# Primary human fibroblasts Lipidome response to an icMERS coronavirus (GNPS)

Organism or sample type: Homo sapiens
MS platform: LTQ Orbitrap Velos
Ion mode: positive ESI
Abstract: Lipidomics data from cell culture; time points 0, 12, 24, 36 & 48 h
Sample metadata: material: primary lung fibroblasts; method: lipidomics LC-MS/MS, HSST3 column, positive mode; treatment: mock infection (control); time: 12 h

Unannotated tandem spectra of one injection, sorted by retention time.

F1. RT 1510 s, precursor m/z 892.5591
strong (>30%): 581.240 637.303
medium (5-30%): 256.262 393.085 525.178
weak (<5%): 184.072

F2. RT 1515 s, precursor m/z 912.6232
strong (>30%): 227.156 895.635
medium (5-30%): 309.245
weak (<5%): 199.166 431.227 531.420

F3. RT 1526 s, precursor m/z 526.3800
strong (>30%): 104.107 184.073 185.076 470.119
medium (5-30%): 105.110 186.077 239.046 240.049 337.023 414.055 469.115 508.365 526.373
weak (<5%): 338.025

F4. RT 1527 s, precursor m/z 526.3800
strong (>30%): 508.444
medium (5-30%): 184.055 185.065 470.204 507.485 509.449
weak (<5%): 186.091 469.115 506.516

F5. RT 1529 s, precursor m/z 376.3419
strong (>30%): 113.026 131.046
medium (5-30%): 95.041 99.059 191.225 341.286 358.271 359.287
weak (<5%): 235.239 253.308 254.273 255.267 293.213 302.286

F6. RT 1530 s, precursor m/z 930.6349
strong (>30%): 309.254
medium (5-30%): 353.321 913.709
weak (<5%): 235.085 335.359 441.353 912.633

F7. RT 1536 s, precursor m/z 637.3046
strong (>30%): 525.179 581.240
medium (5-30%): 337.023 393.085 637.303
weak (<5%): 469.116

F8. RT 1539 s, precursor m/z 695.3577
strong (>30%): 184.073 310.281
medium (5-30%): 102.127 104.091 133.086 185.075 283.264 309.278 311.286 312.283 635.287 688.296
weak (<5%): 364.335 559.411

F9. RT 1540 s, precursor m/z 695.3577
strong (>30%): 635.545 677.537 678.522
medium (5-30%): 184.074 309.345 310.281 311.315 563.618 605.458 637.560 649.582 651.522 676.625 687.080

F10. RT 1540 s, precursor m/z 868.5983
strong (>30%): 171.137 227.200
medium (5-30%): 199.169 309.278
weak (<5%): 99.044 111.044

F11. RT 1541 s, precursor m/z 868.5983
strong (>30%): 227.184 851.674
medium (5-30%): 199.216 309.303 850.746
weak (<5%): 431.327 475.419 487.312 531.399 683.749 783.793 852.375

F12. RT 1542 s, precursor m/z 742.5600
strong (>30%): 309.278 310.281 311.284
medium (5-30%): 133.086 283.262
weak (<5%): 90.063 117.054 134.089 177.112

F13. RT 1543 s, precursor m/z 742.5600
strong (>30%): 725.633
medium (5-30%): 309.248 310.272 311.282 724.637

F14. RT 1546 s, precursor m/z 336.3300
strong (>30%): 301.313 319.294
medium (5-30%): 240.237 318.295 336.330
weak (<5%): 170.187 184.210 212.180 224.207 226.219 235.217 238.285 280.295 320.009

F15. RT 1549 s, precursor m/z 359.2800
strong (>30%): 135.034 191.116 233.250 247.235 275.213 299.310 303.285 313.325 340.419 342.394
medium (5-30%): 217.235 271.219 285.356 289.298

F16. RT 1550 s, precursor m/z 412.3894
strong (>30%): 357.302 367.196 395.280
medium (5-30%): 231.217 255.241 273.155 287.126 291.280 353.411 354.369 355.325 377.415 381.321 396.395

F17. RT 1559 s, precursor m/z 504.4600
strong (>30%): 461.262 504.464
medium (5-30%): 391.336
weak (<5%): 140.143 141.146 311.294 341.304 364.325 390.334 392.339 443.253

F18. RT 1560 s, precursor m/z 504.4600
strong (>30%): 364.441 390.463 391.456 443.383 461.363
medium (5-30%): 363.435 365.435 392.439 486.396
weak (<5%): 140.121 251.289 311.373 461.983

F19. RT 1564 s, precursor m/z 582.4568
strong (>30%): 526.279 565.523
medium (5-30%): 283.299 564.693
weak (<5%): 524.697 525.342 527.274 566.199

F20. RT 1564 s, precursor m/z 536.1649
strong (>30%): 149.044 281.050 299.061 415.035
medium (5-30%): 167.055 221.083 223.063 239.094 341.017 344.975 359.027
weak (<5%): 225.042 315.237 326.964

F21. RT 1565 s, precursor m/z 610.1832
strong (>30%): 149.044 221.083 239.094 281.050 285.009 299.061 355.069
medium (5-30%): 167.055 266.998 295.193 313.204 344.975 400.983 418.994

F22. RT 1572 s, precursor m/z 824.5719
strong (>30%): 171.137 227.200
medium (5-30%): 199.168
weak (<5%): 99.044 111.044 309.278

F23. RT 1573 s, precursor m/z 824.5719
strong (>30%): 227.157 807.640
medium (5-30%): 171.080 199.199 309.275 526.443 806.663
weak (<5%): 227.887 431.285 487.399 531.473 737.645 765.683

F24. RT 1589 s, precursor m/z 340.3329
strong (>30%): 267.245 280.279 298.352 312.343 322.286
medium (5-30%): 284.307 294.297 323.332
weak (<5%): 209.245 228.244 256.251 268.104 281.206 295.357

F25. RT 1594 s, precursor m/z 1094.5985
strong (>30%): 625.480 777.595 909.582
medium (5-30%): 341.250 493.391
weak (<5%): 325.236 609.438 853.579 1009.770 1076.845 1077.861

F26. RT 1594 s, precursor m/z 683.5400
strong (>30%): 369.181 627.281
medium (5-30%): 313.119 353.152 427.188 543.186 571.221 573.414 582.245 599.251 638.302 655.312
weak (<5%): 181.026 651.531

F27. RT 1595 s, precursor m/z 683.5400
strong (>30%): 429.132 627.393
medium (5-30%): 341.121 355.111 369.257 427.228 571.288 607.610 628.374 638.417 647.566 665.473 666.431
weak (<5%): 651.640

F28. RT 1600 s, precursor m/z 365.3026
strong (>30%): 347.341
medium (5-30%): 97.045 123.083 253.250 291.255 305.269 307.293 309.157 319.316 329.358 333.281 348.373
weak (<5%): 165.194 243.229

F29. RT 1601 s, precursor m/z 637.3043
strong (>30%): 525.179 581.240
medium (5-30%): 337.023 393.085 637.303
weak (<5%): 469.116

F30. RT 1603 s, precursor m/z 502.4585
strong (>30%): 363.346 390.362
medium (5-30%): 389.403 484.464 485.364
weak (<5%): 140.075 251.183 391.282

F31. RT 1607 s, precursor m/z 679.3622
strong (>30%): 184.074 309.309 621.586 661.578 662.636
medium (5-30%): 185.177 567.555 604.594 605.548 619.669 623.507 635.605 647.625 660.786

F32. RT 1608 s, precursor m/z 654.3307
strong (>30%): 637.476
medium (5-30%): 501.567 542.577 580.539 581.532 582.680 636.427
weak (<5%): 283.326 389.453 486.574 596.598 597.658 598.495

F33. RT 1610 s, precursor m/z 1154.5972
strong (>30%): 583.571 922.848 1002.375 1067.672 1116.745 1122.784 1136.878 1137.660
medium (5-30%): 664.271 750.538 786.516 851.402 856.990 1080.817

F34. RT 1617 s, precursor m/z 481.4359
strong (>30%): 463.481
medium (5-30%): 393.443 407.416 421.499 422.449 423.453 425.358 437.476 445.515 449.418 462.471 464.500
weak (<5%): 359.339 403.498

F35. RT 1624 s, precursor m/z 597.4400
strong (>30%): 580.530
medium (5-30%): 539.522 579.493
weak (<5%): 537.519 541.174 553.321 565.547

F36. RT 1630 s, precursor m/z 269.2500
strong (>30%): 251.231
medium (5-30%): 185.155 199.140 233.265
weak (<5%): 109.141 157.153 171.174 209.208 211.177 213.238

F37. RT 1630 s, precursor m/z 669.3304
strong (>30%): 369.182 557.205 613.267 669.330
medium (5-30%): 181.025 283.109 301.155 313.119
weak (<5%): 245.093 501.143

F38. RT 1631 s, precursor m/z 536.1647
strong (>30%): 149.045 281.051 299.061 344.976
medium (5-30%): 167.055 221.084 223.063 225.042 239.094 326.965 341.017 359.028 415.035
weak (<5%): 147.065

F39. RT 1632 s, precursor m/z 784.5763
strong (>30%): 171.137 184.073 227.200
medium (5-30%): 207.997 309.278 577.516
weak (<5%): 120.966 133.086 144.138 599.497

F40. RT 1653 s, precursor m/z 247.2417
strong (>30%): 121.153 135.132 149.158 163.157 177.202 191.156 205.251 229.210 247.238
medium (5-30%): 137.079 151.144 187.072 191.895 230.087

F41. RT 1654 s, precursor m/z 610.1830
strong (>30%): 355.069
medium (5-30%): 149.044 221.083 239.094 281.050 285.009 299.061 400.983 415.035 418.994
weak (<5%): 167.055 266.998 310.281 344.975

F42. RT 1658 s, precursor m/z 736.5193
strong (>30%): 171.072 227.156 719.489
weak (<5%): 199.157 431.387 487.433 551.632 718.001

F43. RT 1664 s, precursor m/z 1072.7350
strong (>30%): 227.174 1055.826
medium (5-30%): 271.250 331.215 337.328 359.280 663.681 1050.346 1054.922
weak (<5%): 283.278 531.519 619.501 892.639 905.645

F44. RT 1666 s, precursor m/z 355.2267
strong (>30%): 326.341 327.344 355.226
medium (5-30%): 285.009
weak (<5%): 95.085 109.101 123.116 295.195 299.164 312.325 336.323

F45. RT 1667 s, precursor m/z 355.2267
strong (>30%): 299.218 337.417
medium (5-30%): 255.210 267.137 281.341 295.268 336.357 338.400
weak (<5%): 225.277 243.268 296.363 297.282 298.369 324.350

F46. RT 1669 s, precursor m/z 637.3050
strong (>30%): 525.178 581.240
medium (5-30%): 337.022 393.085 637.301
weak (<5%): 309.277 469.116

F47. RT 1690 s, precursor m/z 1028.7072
strong (>30%): 227.135 1011.810
medium (5-30%): 255.264 331.185 337.387 359.333
weak (<5%): 271.145 283.311 393.243 403.291 487.333 575.487 785.590 1010.249

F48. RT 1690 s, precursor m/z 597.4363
strong (>30%): 283.262 284.265 513.349
medium (5-30%): 103.039 164.919 219.172 297.277 298.281 306.180 307.187 308.192 495.339 523.334 579.395

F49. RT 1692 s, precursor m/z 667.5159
strong (>30%): 103.039 309.277 310.281 496.351
medium (5-30%): 580.408 667.521
weak (<5%): 104.042 147.065 555.396

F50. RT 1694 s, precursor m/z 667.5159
strong (>30%): 310.307 580.494
medium (5-30%): 309.337 649.615 650.657
weak (<5%): 555.481 609.609

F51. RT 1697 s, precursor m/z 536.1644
strong (>30%): 149.044 281.050 299.061 344.975
medium (5-30%): 167.055 221.083 223.063 225.042 239.094 326.965 341.017 359.027 415.035
weak (<5%): 147.065

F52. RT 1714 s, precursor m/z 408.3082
strong (>30%): 221.170 250.174 266.185 362.324 406.340
medium (5-30%): 220.172 222.159 248.305 249.173 267.179 294.195 363.219 389.401 390.384

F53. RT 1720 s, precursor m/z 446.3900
strong (>30%): 345.238 346.242
medium (5-30%): 149.060 176.992 297.278 360.024 416.318 428.317 428.395
weak (<5%): 109.101 112.910 123.115 339.900 342.018

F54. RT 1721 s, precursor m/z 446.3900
strong (>30%): 428.353 429.294 430.120 437.870
medium (5-30%): 297.362 345.390 346.376 355.316 390.257
weak (<5%): 320.272 325.295 372.197 373.267 411.249

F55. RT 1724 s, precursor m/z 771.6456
strong (>30%): 695.583 699.632 711.413 712.594 713.642 735.463 753.523 754.561
medium (5-30%): 584.077 659.833 673.689 684.581 708.550 710.323

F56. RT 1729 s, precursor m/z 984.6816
strong (>30%): 227.149 967.728
medium (5-30%): 199.110 331.164 359.204 487.385 503.475
weak (<5%): 228.012 255.237 271.229 287.284 337.362 459.354 547.538

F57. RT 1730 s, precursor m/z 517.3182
strong (>30%): 499.469
medium (5-30%): 221.215 311.290 377.275 391.253 457.313 459.400 461.417 471.561 481.414 485.526 498.503 500.513 508.947

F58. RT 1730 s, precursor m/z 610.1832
strong (>30%): 355.069
medium (5-30%): 149.044 221.083 239.094 281.050 285.009 299.061 344.975 400.983 415.035 418.994
weak (<5%): 167.055 266.998 309.278

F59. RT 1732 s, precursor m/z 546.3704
strong (>30%): 528.482 529.454
medium (5-30%): 459.451 487.354 488.536 511.497 527.512
weak (<5%): 469.397 472.558 486.438 501.324 509.946 510.694 538.014

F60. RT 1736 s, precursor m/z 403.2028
strong (>30%): 347.228
medium (5-30%): 329.224 385.397
weak (<5%): 291.170 348.124 384.432 386.335

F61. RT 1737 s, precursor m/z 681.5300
strong (>30%): 133.086 177.111 594.424
medium (5-30%): 102.067 117.091 155.099 184.073 221.137 510.367 681.531
weak (<5%): 102.127 124.081 131.070 376.262

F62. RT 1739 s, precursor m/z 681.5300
strong (>30%): 594.516 673.041
medium (5-30%): 547.011 663.643 673.690
weak (<5%): 377.689 385.383 538.525 595.380 621.543 629.296 649.551 664.602

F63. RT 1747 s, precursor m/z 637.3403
strong (>30%): 353.187 581.283 637.341
medium (5-30%): 133.086 165.031 241.062 297.124 393.085 525.154 525.221 581.202
weak (<5%): 229.098 239.082 337.023

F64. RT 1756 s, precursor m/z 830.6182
strong (>30%): 311.293
medium (5-30%): 133.085
weak (<5%): 184.072

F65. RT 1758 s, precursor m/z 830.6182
strong (>30%): 311.302 813.667
weak (<5%): 443.421 771.671 814.321

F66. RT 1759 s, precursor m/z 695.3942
strong (>30%): 637.399
medium (5-30%): 594.574 635.562 677.546
weak (<5%): 580.951 593.498 607.414 619.624 621.721 638.203 639.616 663.592 676.784 678.432

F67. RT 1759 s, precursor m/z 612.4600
strong (>30%): 133.085 355.068 356.069 357.066
medium (5-30%): 149.044 177.111 221.083 223.079 239.094 281.050 285.008 299.061 301.058 417.033

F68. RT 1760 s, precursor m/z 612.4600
strong (>30%): 357.148 595.591
medium (5-30%): 355.118 356.114 594.942
weak (<5%): 358.112 371.265 579.255 596.353

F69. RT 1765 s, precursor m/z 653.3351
strong (>30%): 653.334
medium (5-30%): 171.137 227.200 597.272
weak (<5%): 172.141 228.203 255.077 311.140 337.192 353.186 367.202 385.212 447.168 594.424

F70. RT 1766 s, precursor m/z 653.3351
strong (>30%): 227.207 597.386
medium (5-30%): 171.093 228.240 367.258 447.226 581.942 594.543 595.543 621.514 635.593 636.526
weak (<5%): 385.258 598.297

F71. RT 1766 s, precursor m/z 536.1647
strong (>30%): 149.044 281.050 299.061 344.975
medium (5-30%): 167.055 221.083 223.063 225.042 239.094 326.964 341.017 359.027 415.035
weak (<5%): 147.065

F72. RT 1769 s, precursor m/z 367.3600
strong (>30%): 349.331
medium (5-30%): 109.098 123.069 137.137 151.077 165.079 179.219 193.116 207.244 233.254 265.215 307.259
weak (<5%): 225.186 239.214

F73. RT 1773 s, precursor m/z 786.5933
strong (>30%): 184.073 311.294
medium (5-30%): 133.086

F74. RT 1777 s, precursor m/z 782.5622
strong (>30%): 765.627
medium (5-30%): 311.301 723.569 764.954

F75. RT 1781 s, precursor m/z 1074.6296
strong (>30%): 833.613
medium (5-30%): 265.245 549.445 674.573 770.916 969.708 987.794 989.543 990.377 1039.935 1042.987 1043.604 1056.466 1057.663

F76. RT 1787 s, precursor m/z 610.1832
strong (>30%): 355.069
medium (5-30%): 149.044 221.083 239.094 281.050 285.009 299.061 400.984 415.035 418.994
weak (<5%): 167.055 266.998 344.975 489.054

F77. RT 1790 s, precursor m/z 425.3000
strong (>30%): 267.207 323.266 369.296 381.343 407.427
medium (5-30%): 211.087 303.296 321.331 351.380 365.279 367.302 389.415 397.410 408.420

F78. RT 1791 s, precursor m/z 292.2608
strong (>30%): 257.188 274.307 275.248
medium (5-30%): 131.093 151.110 164.160 179.206 180.178 209.218 221.249 229.205 234.218 236.202 250.257

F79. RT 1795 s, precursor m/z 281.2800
strong (>30%): 224.812 263.272
medium (5-30%): 83.113 95.128 97.121 109.147 137.148 168.895 193.240 206.237 207.152 223.189 235.187 245.243

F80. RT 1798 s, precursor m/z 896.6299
strong (>30%): 199.088 227.154 879.674
medium (5-30%): 459.400 487.407 711.704 809.674 878.500
weak (<5%): 331.269 503.423 531.468 681.737 689.782 811.726

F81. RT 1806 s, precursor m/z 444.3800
strong (>30%): 311.336
medium (5-30%): 300.369 388.276 426.468 427.409
weak (<5%): 223.247 224.166 312.175 318.326 384.338 386.368 387.158

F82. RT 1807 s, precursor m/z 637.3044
strong (>30%): 581.324
medium (5-30%): 393.104 525.337 619.555 628.956
weak (<5%): 449.196 524.532 577.541 582.321

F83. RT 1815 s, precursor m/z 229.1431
strong (>30%): 176.131 194.150 212.161
medium (5-30%): 175.177 210.210 211.132
weak (<5%): 109.085 165.107 187.221 193.221 197.128

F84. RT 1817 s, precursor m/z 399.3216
strong (>30%): 255.147 299.196 343.243 381.245 382.333
medium (5-30%): 129.089 149.092 199.131 273.167 287.204 311.347 353.406 363.378 371.212

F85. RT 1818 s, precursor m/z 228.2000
strong (>30%): 175.187 193.174 211.203
medium (5-30%): 210.205
weak (<5%): 109.132 151.178 193.960 211.910

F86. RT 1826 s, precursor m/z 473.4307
strong (>30%): 417.285 455.373 456.344
medium (5-30%): 237.239 342.248 347.300 361.266 399.315 413.249 414.193 415.333 416.401 418.232 437.413

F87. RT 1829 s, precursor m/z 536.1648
strong (>30%): 149.044 281.050 299.061 415.035
medium (5-30%): 167.055 221.083 223.063 239.094 310.281 341.017 344.975 359.027 507.455
weak (<5%): 326.964

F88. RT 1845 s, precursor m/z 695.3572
strong (>30%): 537.521 593.481 639.500 677.603 678.640
medium (5-30%): 312.370 571.652 597.585 608.599 621.538 635.317 637.387 663.561 676.716

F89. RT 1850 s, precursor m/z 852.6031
strong (>30%): 199.154 227.183 835.721
medium (5-30%): 459.389 487.408 765.704 834.884
weak (<5%): 359.393 503.504 531.443

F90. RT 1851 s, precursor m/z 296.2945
strong (>30%): 184.178 226.265 240.300 247.243 265.316 278.192
medium (5-30%): 97.089 111.145 139.133 149.182 236.188 254.289 279.172 294.289

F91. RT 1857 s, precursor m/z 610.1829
strong (>30%): 355.068
medium (5-30%): 149.044 221.083 239.094 281.050 285.009 299.061 306.180 307.188 400.983 415.035 418.994 526.360 592.407
